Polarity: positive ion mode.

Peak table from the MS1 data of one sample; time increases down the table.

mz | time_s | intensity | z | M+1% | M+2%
674.635 | 975 | 1.2e2 | - | - | -
649.621 | 975 | 9.7e1 | - | - | -
692.670 | 975 | 9.0e1 | - | - | -
699.602 | 975 | 8.6e1 | - | - | -
499.494 | 975 | 7.8e1 | - | - | -
375.267 | 975 | 4.5e1 | - | - | -
626.558 | 975 | 1.4e2 | - | - | -
503.413 | 975 | 1.1e2 | - | - | -
802.610 | 975 | 3.8e1 | - | - | -
542.436 | 976 | 1.5e2 | - | - | -
401.284 | 976 | 1.5e2 | - | - | -
529.421 | 976 | 1.4e2 | - | - | -
491.423 | 976 | 1.4e2 | - | - | -
633.147 | 976 | 1.3e2 | - | - | -
545.464 | 976 | 1.3e2 | - | - | -
489.403 | 976 | 1.0e2 | - | - | -
513.401 | 976 | 9.8e1 | - | - | -
439.387 | 976 | 9.6e1 | - | - | -
647.610 | 976 | 9.2e1 | - | - | -
635.616 | 976 | 8.8e1 | - | - | -
593.144 | 976 | 8.6e1 | - | - | -
682.619 | 976 | 7.4e1 | - | - | -
677.637 | 976 | 7.3e1 | - | - | -
223.064 | 976 | 7.0e1 | - | - | -
645.203 | 976 | 6.5e1 | - | - | -
659.622 | 976 | 6.4e1 | - | - | -
409.350 | 976 | 5.8e1 | - | - | -
511.397 | 976 | 5.7e1 | - | - | -
612.167 | 976 | 5.6e1 | - | - | -
395.334 | 976 | 4.2e1 | - | - | -
414.401 | 976 | 3.4e1 | - | - | -
543.434 | 976 | 1.2e2 | - | - | -
439.380 | 976 | 1.1e2 | - | - | -
556.575 | 976 | 8.8e1 | - | - | -
659.516 | 976 | 8.7e1 | - | - | -
616.449 | 976 | 7.0e1 | - | - | -
273.169 | 976 | 6.6e1 | - | - | -
217.105 | 976 | 5.8e1 | - | - | -
713.635 | 976 | 4.9e1 | - | - | -
470.360 | 976 | 4.0e1 | - | - | -
494.805 | 976 | 3.5e1 | - | - | -
628.557 | 977 | 1.6e2 | - | - | -
559.488 | 977 | 1.2e2 | - | - | -
484.473 | 977 | 1.1e2 | - | - | -
527.416 | 977 | 1.0e2 | - | - | -
146.983 | 977 | 9.1e1 | - | - | -
704.682 | 977 | 7.9e1 | - | - | -
429.310 | 977 | 7.3e1 | - | - | -
596.485 | 977 | 6.4e1 | - | - | -
653.662 | 977 | 5.5e1 | - | - | -
679.665 | 977 | 5.2e1 | - | - | -
381.322 | 977 | 5.0e1 | - | - | -
403.300 | 977 | 4.8e1 | - | - | -
485.492 | 977 | 4.8e1 | - | - | -
595.580 | 977 | 1.4e2 | - | - | -
487.371 | 977 | 1.1e2 | - | - | -
501.402 | 977 | 1.0e2 | - | - | -
475.393 | 977 | 9.8e1 | - | - | -
641.561 | 977 | 7.1e1 | - | - | -
273.165 | 977 | 7.0e1 | - | - | -
661.491 | 977 | 5.6e1 | - | - | -
382.336 | 977 | 4.9e1 | - | - | -
631.473 | 977 | 4.3e1 | - | - | -
624.628 | 978 | 1.4e2 | - | - | -
481.441 | 978 | 1.3e2 | - | - | -
587.517 | 978 | 1.2e2 | - | - | -
654.579 | 978 | 1.1e2 | - | - | -
377.296 | 978 | 9.2e1 | - | - | -
702.676 | 978 | 6.5e1 | - | - | -
313.233 | 978 | 5.0e1 | - | - | -
413.373 | 978 | 4.9e1 | - | - | -
398.357 | 978 | 3.7e1 | - | - | -
662.632 | 978 | 1.4e2 | - | - | -
670.581 | 978 | 1.2e2 | - | - | -
557.460 | 978 | 1.2e2 | - | - | -
380.319 | 978 | 9.5e1 | - | - | -
443.332 | 978 | 9.5e1 | - | - | -
460.375 | 978 | 8.0e1 | - | - | -
700.646 | 978 | 7.4e1 | - | - | -
656.576 | 979 | 1.4e2 | - | - | -
527.422 | 979 | 1.1e2 | - | - | -
1212.540 | 979 | 1.0e2 | - | - | -
502.428 | 979 | 1.0e2 | - | - | -
482.390 | 979 | 9.4e1 | - | - | -
570.582 | 979 | 7.7e1 | - | - | -
674.492 | 979 | 6.2e1 | - | - | -
103.958 | 979 | 5.5e1 | - | - | -
678.247 | 979 | 5.3e1 | - | - | -
389.278 | 979 | 5.0e1 | - | - | -
526.418 | 979 | 1.4e2 | - | - | -
410.355 | 979 | 1.3e2 | - | - | -
465.394 | 979 | 1.3e2 | - | - | -
483.452 | 979 | 1.1e2 | - | - | -
336.313 | 979 | 8.1e1 | - | - | -
701.549 | 979 | 6.5e1 | - | - | -
716.669 | 979 | 6.3e1 | - | - | -
621.262 | 979 | 4.6e1 | - | - | -
715.568 | 979 | 4.5e1 | - | - | -
282.274 | 979 | 3.8e1 | - | - | -
728.678 | 979 | 3.6e1 | - | - | -
423.358 | 980 | 1.3e2 | - | - | -
531.448 | 980 | 1.3e2 | - | - | -
434.370 | 980 | 7.0e1 | - | - | -
397.343 | 980 | 6.4e1 | - | - | -
964.711 | 980 | 5.3e1 | 1 | 87 | -
471.468 | 980 | 5.1e1 | - | - | -
663.205 | 980 | 5.0e1 | - | - | -
730.684 | 980 | 4.6e1 | - | - | -
667.669 | 980 | 3.8e1 | - | - | -
920.669 | 980 | 1.2e2 | 1 | 64 | -
585.482 | 980 | 9.7e1 | - | - | -
500.409 | 980 | 6.5e1 | - | - | -
644.479 | 980 | 5.7e1 | - | - | -
353.288 | 980 | 5.6e1 | - | - | -
718.701 | 980 | 4.8e1 | - | - | -
471.459 | 980 | 4.7e1 | - | - | -
514.532 | 980 | 4.5e1 | - | - | -
430.330 | 980 | 4.3e1 | - | - | -
398.369 | 980 | 4.1e1 | - | - | -
660.625 | 981 | 1.4e2 | - | - | -
642.581 | 981 | 1.3e2 | - | - | -
599.508 | 981 | 1.1e2 | - | - | -
623.610 | 981 | 1.0e2 | - | - | -
517.439 | 981 | 9.8e1 | - | - | -
381.315 | 981 | 4.9e1 | - | - | -
646.613 | 981 | 1.6e2 | - | - | -
503.420 | 981 | 1.2e2 | - | - | -
436.382 | 981 | 1.1e2 | - | - | -
925.624 | 981 | 1.1e2 | - | - | -
664.656 | 981 | 1.0e2 | 1 | 56 | -
446.347 | 981 | 8.3e1 | - | - | -
678.672 | 981 | 8.3e1 | - | - | -
399.316 | 981 | 8.0e1 | - | - | -
704.687 | 981 | 5.7e1 | - | - | -
458.363 | 981 | 5.1e1 | - | - | -
595.590 | 982 | 1.6e2 | - | - | -
505.435 | 982 | 1.2e2 | - | - | -
489.408 | 982 | 1.1e2 | - | - | -
671.567 | 982 | 9.5e1 | - | - | -
669.558 | 982 | 7.3e1 | - | - | -
675.628 | 982 | 7.0e1 | - | - | -
714.541 | 982 | 6.7e1 | - | - | -
427.383 | 982 | 6.5e1 | - | - | -
667.552 | 982 | 5.6e1 | - | - | -
349.290 | 982 | 5.2e1 | - | - | -
730.707 | 982 | 4.4e1 | - | - | -
195.123 | 982 | 3.7e1 | - | - | -
642.568 | 982 | 1.5e2 | - | - | -
656.569 | 982 | 1.5e2 | - | - | -
881.597 | 982 | 1.3e2 | 1 | 51 | -
470.455 | 982 | 1.1e2 | - | - | -
459.347 | 982 | 1.1e2 | - | - | -
684.597 | 982 | 1.0e2 | - | - | -
556.567 | 982 | 7.7e1 | - | - | -
666.664 | 982 | 7.4e1 | - | - | -
897.570 | 982 | 5.5e1 | - | - | -
352.297 | 982 | 5.2e1 | - | - | -
521.468 | 983 | 1.5e2 | - | - | -
556.446 | 983 | 1.5e2 | - | - | -
633.590 | 983 | 1.2e2 | - | - | -
877.637 | 983 | 1.1e2 | 1 | 48 | -
668.598 | 983 | 9.6e1 | - | - | -
645.594 | 983 | 9.2e1 | - | - | -
540.425 | 983 | 8.2e1 | - | - | -
682.609 | 983 | 8.2e1 | - | - | -
882.592 | 983 | 8.0e1 | - | - | -
500.403 | 983 | 7.5e1 | - | - | -
367.304 | 983 | 7.4e1 | - | - | -
469.351 | 983 | 7.0e1 | - | - | -
740.641 | 983 | 6.6e1 | - | - | -
890.656 | 983 | 5.9e1 | 1 | 69 | -
691.673 | 983 | 5.5e1 | - | - | -
619.448 | 983 | 5.2e1 | - | - | -
686.505 | 983 | 5.2e1 | - | - | -
424.370 | 983 | 1.4e2 | - | - | -
599.498 | 983 | 1.1e2 | - | - | -
531.457 | 983 | 1.1e2 | - | - | -
467.425 | 983 | 1.0e2 | - | - | -
647.610 | 983 | 8.5e1 | - | - | -
568.460 | 983 | 8.1e1 | - | - | -
415.296 | 983 | 7.5e1 | - | - | -
442.427 | 983 | 6.7e1 | - | - | -
639.536 | 983 | 6.7e1 | - | - | -
486.395 | 983 | 6.5e1 | - | - | -
434.363 | 983 | 6.3e1 | - | - | -
457.350 | 983 | 5.5e1 | - | - | -
694.701 | 983 | 4.8e1 | - | - | -
417.306 | 983 | 4.2e1 | - | - | -
525.504 | 984 | 1.6e2 | - | - | -
640.567 | 984 | 1.5e2 | - | - | -
493.438 | 984 | 1.4e2 | - | - | -
447.358 | 984 | 1.2e2 | - | - | -
467.420 | 984 | 1.2e2 | - | - | -
487.376 | 984 | 1.2e2 | - | - | -
443.330 | 984 | 9.5e1 | - | - | -
649.619 | 984 | 9.5e1 | - | - | -
699.581 | 984 | 8.4e1 | - | - | -
377.296 | 984 | 8.0e1 | - | - | -
696.614 | 984 | 7.8e1 | - | - | -
706.685 | 984 | 6.6e1 | - | - | -
